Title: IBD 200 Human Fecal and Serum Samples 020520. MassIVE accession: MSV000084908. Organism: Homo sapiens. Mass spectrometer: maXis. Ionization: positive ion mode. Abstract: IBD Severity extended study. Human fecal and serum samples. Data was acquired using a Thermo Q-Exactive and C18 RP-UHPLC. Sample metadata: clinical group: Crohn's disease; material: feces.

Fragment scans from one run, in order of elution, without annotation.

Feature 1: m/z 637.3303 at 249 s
343.1635(37)
344.1727(100)
345.1756(25)
469.2563(27)
470.2603(7)
512.2375(18)
513.2429(6)
637.3239(46)

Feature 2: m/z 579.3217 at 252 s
180.1001(100)
181.1041(12)
251.0695(5)
275.1368(11)
305.1884(7)

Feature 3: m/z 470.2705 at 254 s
83.0843(7)
124.0726(6)
126.0897(8)
152.0717(5)
166.0837(19)
178.0842(4)
180.1012(14)
182.0911(5)
285.1602(8)
343.1641(8)
344.1736(48)
345.1806(100)
346.1812(33)
432.1172(5)

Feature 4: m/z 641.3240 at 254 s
120.0786(5)
126.0872(4)
180.0996(100)
181.1028(14)
305.1820(7)
319.1289(23)
320.1344(5)
337.1395(16)
345.1765(6)
425.1319(5)
638.3179(8)
639.2158(5)
639.2977(6)
641.3264(11)

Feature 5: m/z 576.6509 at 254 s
180.1006(100)
181.1024(4)
275.1372(17)
305.1817(22)
394.2138(4)
437.2393(6)
576.6465(9)

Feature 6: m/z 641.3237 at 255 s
84.0808(7)
180.1002(100)
181.1057(15)
303.1631(6)
305.1887(7)
319.1294(34)
320.1297(7)
321.1111(6)
334.0863(7)
337.1432(20)
395.1579(7)
606.1049(7)
622.1658(6)
641.3256(9)

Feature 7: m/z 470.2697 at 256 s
83.0844(5)
126.0899(6)
166.0851(10)
180.1003(6)
272.1501(4)
285.1581(6)
344.1722(7)
345.1795(100)
346.1830(21)
470.2646(26)

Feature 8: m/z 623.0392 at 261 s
180.0996(11)
393.9654(10)
413.9781(8)
415.9698(11)
455.9855(13)
475.9927(18)
477.9889(25)
478.9892(6)
540.0053(79)
541.0078(8)
558.0151(27)
623.0316(100)

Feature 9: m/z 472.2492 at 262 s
108.0422(5)
124.0790(5)
134.0985(4)
166.0843(12)
168.0646(11)
180.1007(100)
181.1062(8)
295.1145(5)
304.1761(8)
309.1383(4)
345.1790(14)
347.1565(7)

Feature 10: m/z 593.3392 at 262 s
124.0736(7)
180.1026(13)
317.1010(7)
343.1624(29)
344.1691(43)
345.1780(80)
346.1846(24)
466.2341(12)
468.2497(98)
469.2572(39)
470.2637(57)
471.2708(15)
591.3146(14)
593.3328(100)

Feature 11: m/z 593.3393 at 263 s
343.1643(53)
344.1710(100)
345.1751(31)
346.1826(6)
468.2491(46)
469.2535(27)
470.2618(12)
471.2649(5)
591.3143(5)
593.3336(58)

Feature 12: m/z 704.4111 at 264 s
180.1007(100)
181.1048(25)
209.0649(6)
305.1863(25)
400.2231(18)
401.2210(6)
464.1499(5)
594.7074(5)
644.0184(7)

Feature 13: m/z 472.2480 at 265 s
151.0741(5)
164.0379(5)
168.0660(14)
180.0997(100)
181.1012(11)
303.1668(5)
347.1546(23)

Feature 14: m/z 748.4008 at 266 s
180.1002(100)
181.1043(14)
305.1847(20)
306.1890(4)
444.2143(14)
445.2131(6)

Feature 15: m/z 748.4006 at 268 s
180.1008(100)
181.1038(10)
305.1834(14)
444.2129(10)

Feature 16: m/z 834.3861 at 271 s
116.0732(5)
180.1010(100)
181.1017(8)
301.1237(6)
303.1623(7)
305.1858(32)
405.1148(7)
458.1351(5)
530.2003(14)
531.1930(12)
532.1979(5)
726.2610(5)

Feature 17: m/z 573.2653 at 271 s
130.0634(79)
131.0656(17)
180.0996(9)
185.1629(6)
274.1200(9)
301.1202(11)
319.1300(24)
362.1928(6)
426.1969(31)
427.2097(14)
444.2121(100)
445.2128(30)
452.1576(11)
556.1091(7)

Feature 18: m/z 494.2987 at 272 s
396.3264(53)
397.3288(19)
414.3368(100)
415.3412(31)
494.2933(5)

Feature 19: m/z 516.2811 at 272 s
180.0978(6)
189.0525(3)
213.1259(4)
274.1398(6)
309.1268(3)
369.1365(3)
390.1333(3)
396.3284(46)
397.3323(8)
409.0825(4)
446.1053(3)
516.2753(100)

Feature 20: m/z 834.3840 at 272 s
180.1009(100)
181.1015(9)
305.1834(27)
306.1891(4)
530.1966(28)
531.1996(5)
532.1935(6)

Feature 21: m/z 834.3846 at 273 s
180.1004(100)
181.1029(11)
305.1848(24)
530.1948(21)
531.1973(8)

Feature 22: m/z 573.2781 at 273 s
130.0638(100)
131.0667(12)
180.0988(26)
181.1017(12)
299.1035(11)
301.1127(9)
317.1117(62)
318.1115(8)
319.1263(29)
408.1924(7)
426.2023(29)
427.2098(16)
444.2134(83)
445.2172(32)

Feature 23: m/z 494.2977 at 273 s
180.0980(8)
367.1212(5)
396.3259(44)
397.3271(19)
414.3360(100)
415.3382(37)
416.3394(7)
473.1531(4)
492.2047(10)

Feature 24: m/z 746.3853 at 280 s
150.0891(7)
180.1012(27)
275.1750(14)
293.1844(4)
410.2067(4)
454.1972(15)
455.1949(10)
468.2513(6)
593.3315(16)
603.2810(5)
620.2867(6)
728.3642(10)
743.3497(5)
746.3765(100)

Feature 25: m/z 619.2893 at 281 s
291.9332(5)
329.1122(5)
331.9516(9)
393.9714(13)
413.9790(8)
415.9720(8)
416.9580(5)
455.9855(13)
457.9882(6)
475.9922(18)
477.9877(35)
540.0051(100)
541.0097(11)
558.0158(35)

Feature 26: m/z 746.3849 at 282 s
150.0911(4)
180.1006(13)
275.1749(13)
276.1765(3)
410.2085(2)
444.2236(3)
454.1988(19)
455.1954(7)
468.2527(4)
593.3389(5)
728.3663(6)
729.3723(4)
744.3594(11)
746.3781(100)

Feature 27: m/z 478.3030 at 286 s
380.3308(100)
381.3326(32)
382.3388(4)
398.3409(38)
399.3446(10)

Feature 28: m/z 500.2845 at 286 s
380.3301(100)
381.3340(26)
500.2803(62)

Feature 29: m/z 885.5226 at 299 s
180.1051(3)
468.2668(4)
581.3453(4)
591.3198(8)
592.3267(5)
593.3337(20)
594.3333(8)
710.5793(4)
760.4247(7)
761.4231(4)
883.5024(23)
885.5114(100)

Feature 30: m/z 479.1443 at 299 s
180.0978(7)
269.0886(6)
281.0906(100)
282.0891(8)
299.1022(40)
300.1080(11)
426.2980(5)
443.3235(5)
